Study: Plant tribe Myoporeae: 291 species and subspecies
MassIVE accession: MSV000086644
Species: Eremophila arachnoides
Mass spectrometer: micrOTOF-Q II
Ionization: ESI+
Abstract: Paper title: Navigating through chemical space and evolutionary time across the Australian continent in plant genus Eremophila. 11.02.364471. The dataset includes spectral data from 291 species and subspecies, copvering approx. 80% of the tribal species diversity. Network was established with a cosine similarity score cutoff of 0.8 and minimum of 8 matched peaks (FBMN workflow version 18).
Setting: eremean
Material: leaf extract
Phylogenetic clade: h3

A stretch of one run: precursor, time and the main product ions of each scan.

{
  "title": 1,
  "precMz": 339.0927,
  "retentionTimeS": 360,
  "peak_list": [[69.0341,8],[81.0334,7],[109.0268,7],[145.0292,41],[146.0349,5],[177.0563,100],[178.0642,5],[181.1025,5],[305.1183,5]]
}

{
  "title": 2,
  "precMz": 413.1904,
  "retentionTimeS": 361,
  "peak_list": [[177.0543,17],[298.1754,37],[299.1788,11],[310.1428,13],[345.9195,10],[369.2186,100],[369.3583,10],[370.2274,21],[372.0665,10],[395.1902,14],[396.2036,54],[397.1771,18],[398.1588,10]]
}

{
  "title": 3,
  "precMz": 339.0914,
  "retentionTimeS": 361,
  "peak_list": [[69.0312,10],[71.0504,6],[81.0371,7],[109.0279,7],[137.0843,6],[145.0276,33],[149.1021,5],[177.0550,100],[178.0587,8],[195.0745,5],[220.1394,5],[261.1456,5]]
}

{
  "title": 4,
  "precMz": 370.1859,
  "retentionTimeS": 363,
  "peak_list": [[130.0853,100],[260.1180,98],[318.2951,100]]
}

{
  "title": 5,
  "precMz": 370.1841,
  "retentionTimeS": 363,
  "peak_list": [[109.0667,100],[219.1269,98]]
}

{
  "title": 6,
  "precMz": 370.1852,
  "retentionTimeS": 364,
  "peak_list": [[287.0993,100]]
}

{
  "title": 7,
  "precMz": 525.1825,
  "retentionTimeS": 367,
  "peak_list": [[177.0562,100],[178.0578,12],[195.0651,4],[321.1016,5],[339.1069,12]]
}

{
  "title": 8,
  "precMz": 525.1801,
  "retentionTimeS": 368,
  "peak_list": [[151.0769,4],[169.0876,5],[177.0552,100],[178.0575,18],[339.1048,11]]
}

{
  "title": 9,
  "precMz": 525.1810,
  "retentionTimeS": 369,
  "peak_list": [[177.0543,100],[178.0571,14],[321.0955,5],[339.1077,12]]
}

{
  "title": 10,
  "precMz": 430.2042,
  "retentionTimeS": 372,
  "peak_list": [[164.1089,100],[206.1294,69],[233.1416,86],[414.2342,66],[428.2212,68]]
}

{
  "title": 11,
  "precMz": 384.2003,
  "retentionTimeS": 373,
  "peak_list": [[85.0639,13],[87.0426,29],[146.0977,56],[233.1445,22],[298.1809,100],[298.3036,12],[299.1828,31],[300.1821,12],[366.2238,14]]
}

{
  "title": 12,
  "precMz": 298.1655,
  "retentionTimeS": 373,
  "peak_list": [[133.1111,11],[146.0980,46],[147.1022,39],[148.1136,24],[153.0912,100],[183.0896,10],[192.1568,9],[204.1290,9],[232.2070,12],[238.1933,11]]
}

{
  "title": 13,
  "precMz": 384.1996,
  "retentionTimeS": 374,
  "peak_list": [[87.0457,8],[133.0652,9],[146.0950,50],[147.1065,11],[149.1189,6],[178.2245,6],[240.1586,7],[253.1871,6],[254.2224,6],[298.1795,100],[299.1835,25],[343.7334,7],[370.7550,6]]
}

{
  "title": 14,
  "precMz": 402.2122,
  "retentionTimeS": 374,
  "peak_list": [[146.0972,16],[234.1551,31],[236.1221,20],[298.1755,28],[316.1875,34],[384.2135,100],[385.2294,18],[386.1928,54],[387.1988,15]]
}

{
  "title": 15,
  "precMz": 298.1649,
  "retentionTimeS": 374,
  "peak_list": [[79.0631,14],[81.0690,11],[119.0877,12],[125.0940,13],[146.0950,84],[147.1045,37],[148.1149,53],[153.0898,100],[188.1496,15],[217.1916,12]]
}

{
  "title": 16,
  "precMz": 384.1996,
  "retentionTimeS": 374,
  "peak_list": [[87.0447,6],[146.0963,50],[147.1055,11],[298.1810,100],[299.1811,25],[356.2274,8]]
}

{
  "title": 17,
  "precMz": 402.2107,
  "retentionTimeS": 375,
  "peak_list": [[146.0951,30],[233.1312,24],[234.1435,40],[280.1833,16],[280.2767,16],[287.7035,14],[298.1766,44],[316.1969,28],[317.1807,13],[356.2153,18],[358.1740,15],[384.2101,100],[385.2238,24],[385.2758,20],[386.2015,45],[400.2086,20]]
}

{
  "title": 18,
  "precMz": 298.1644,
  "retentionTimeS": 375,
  "peak_list": [[89.0370,17],[132.0764,22],[146.0951,100],[147.1014,66],[148.1120,45],[150.1483,14],[151.0435,13],[153.0903,91],[234.1425,15],[267.1965,17]]
}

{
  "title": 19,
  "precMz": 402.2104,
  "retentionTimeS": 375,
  "peak_list": [[131.0714,8],[146.0968,23],[147.1000,8],[148.1091,13],[233.1450,30],[234.1487,25],[235.1490,10],[236.1333,12],[298.1780,14],[299.1836,12],[301.2404,9],[316.1911,17],[356.2170,9],[358.2445,8],[384.2186,100],[385.2140,32],[386.1978,25],[400.2104,15]]
}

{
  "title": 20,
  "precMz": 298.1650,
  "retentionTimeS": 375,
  "peak_list": [[146.0956,100],[147.1093,41],[148.1081,43],[151.1191,12],[153.0900,61],[270.1735,15],[280.7006,12]]
}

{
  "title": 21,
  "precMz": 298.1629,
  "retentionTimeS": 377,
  "peak_list": [[125.0964,24],[133.0706,15],[146.0953,100],[147.1018,40],[153.0932,52],[188.1304,15],[205.1147,16],[210.7965,17],[275.1855,15]]
}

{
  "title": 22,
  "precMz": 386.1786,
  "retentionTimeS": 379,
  "peak_list": [[146.0984,5],[298.1798,14],[384.2188,100]]
}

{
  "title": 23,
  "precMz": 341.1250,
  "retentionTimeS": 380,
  "peak_list": [[85.0238,6],[105.0710,7],[109.0962,5],[131.8730,5],[133.0645,8],[137.0605,100],[138.0638,11],[139.0661,7],[143.0871,6],[145.0260,7],[157.0917,7],[161.0594,15],[167.0651,9],[175.0731,26],[177.0551,23],[178.0597,6],[187.0719,12],[189.0886,8],[191.0782,7],[205.0926,6],[219.0840,8],[231.0782,13],[233.0973,7],[234.0651,6],[247.0772,10],[248.0816,6],[251.1071,27],[263.1076,8],[275.1118,6],[276.0839,8],[279.1061,9],[291.1061,15],[292.1078,8],[296.1141,13]]
}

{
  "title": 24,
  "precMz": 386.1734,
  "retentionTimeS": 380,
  "peak_list": [[146.0963,5],[298.1809,12],[299.1882,6],[384.2184,100]]
}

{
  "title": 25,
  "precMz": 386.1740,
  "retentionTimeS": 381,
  "peak_list": [[146.0982,9],[298.1916,7],[324.1953,4],[384.2170,100]]
}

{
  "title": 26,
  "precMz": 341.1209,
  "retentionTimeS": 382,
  "peak_list": [[109.0663,5],[133.0683,10],[137.0592,100],[138.0625,19],[143.0584,6],[159.9753,5],[161.0594,26],[167.0655,6],[175.0756,22],[177.0610,10],[187.0790,9],[188.0869,9],[195.9787,5],[199.0770,15],[203.0939,6],[218.0728,5],[219.0813,15],[220.0877,5],[231.0828,19],[247.0796,6],[251.1062,21],[252.1085,5],[261.0911,6],[263.0933,6],[264.0801,5],[264.1149,7],[276.0781,10],[279.1049,15],[280.1090,5],[291.0983,11],[292.1124,6],[295.1458,12],[311.1355,7]]
}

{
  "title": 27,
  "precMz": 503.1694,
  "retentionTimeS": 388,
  "peak_list": [[85.0276,18],[91.0415,5],[97.0335,6],[137.0601,100],[138.0589,11],[161.0588,19],[163.0775,6],[167.1348,5],[175.0760,50],[176.0783,9],[177.0574,7],[187.0756,8],[199.0739,12],[200.0762,4],[201.0775,5],[219.0831,6],[251.1129,7],[263.1120,4],[279.1017,20],[280.1061,7],[291.1024,15],[292.1035,12],[292.1696,4],[293.1108,6],[295.1295,6],[311.1262,36],[312.1351,7],[323.1279,25],[324.1311,7],[325.1535,5]]
}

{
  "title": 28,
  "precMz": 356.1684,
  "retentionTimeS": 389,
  "peak_list": [[151.0809,35],[175.1024,54],[177.0546,100],[246.1400,36],[281.0826,34],[289.0874,43],[316.2071,34],[328.1911,77],[329.2425,34]]
}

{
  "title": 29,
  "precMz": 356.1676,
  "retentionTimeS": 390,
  "peak_list": [[145.0352,49],[162.1181,44],[177.0605,100],[191.1310,40],[205.1113,74],[206.1116,53]]
}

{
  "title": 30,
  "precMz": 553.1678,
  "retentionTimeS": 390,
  "peak_list": [[177.0556,100],[178.0593,19],[179.0710,8],[321.0969,7],[339.1040,12]]
}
